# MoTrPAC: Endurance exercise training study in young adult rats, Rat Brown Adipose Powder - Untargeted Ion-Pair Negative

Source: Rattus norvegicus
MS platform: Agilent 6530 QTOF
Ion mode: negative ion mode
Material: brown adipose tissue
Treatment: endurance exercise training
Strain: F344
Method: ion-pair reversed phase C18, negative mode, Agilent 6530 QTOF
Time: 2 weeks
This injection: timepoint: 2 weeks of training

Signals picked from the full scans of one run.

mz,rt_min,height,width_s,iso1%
362.292,0.20,2.8e3,7,-
438.966,0.23,2.4e3,42,-
396.979,0.25,2.1e3,21,-
119.036,0.31,3.5e3,7,-
478.982,0.33,2.4e3,7,-
478.974,0.35,2.1e3,8,-
258.993,0.36,2.8e3,18,-
656.955,0.41,2.7e3,52,-
616.925,0.46,3.8e3,10,-
452.916,0.46,2.7e3,41,-
370.921,0.46,2.3e3,12,-
656.963,0.48,2.5e3,7,-
658.935,0.56,2.4e3,20,-
347.013,0.58,2.8e3,41,-
610.911,0.60,2.1e3,4,-
640.948,0.61,2.4e3,24,-
528.909,0.61,2.3e3,11,35
512.933,0.71,2.5e3,44,-
370.914,0.73,2.1e3,26,-
616.929,0.75,4.0e3,28,-
604.973,0.76,2.1e3,34,-
618.921,0.78,2.4e3,42,-
458.925,0.78,2.1e3,18,-
368.917,0.81,3.1e3,31,-
610.907,0.81,2.5e3,20,-
545.005,0.81,2.3e3,4,-
494.938,0.85,2.2e3,6,-
634.884,0.85,2.2e3,13,-
552.893,0.86,3.2e3,9,-
640.948,0.91,2.1e3,6,-
520.974,0.99,6.5e3,5,-
1048.952,1.01,5.9e3,6,-
1132.944,1.08,7.3e3,7,-
1196.936,1.08,5.1e3,5,-
127.002,1.18,6.2e3,4,-
299.006,1.18,4.5e3,5,-
116.929,1.19,6.4e3,3,-
74.026,1.21,3.5e3,4,-
325.126,1.23,1.0e4,4,-
375.155,1.23,6.4e3,3,-
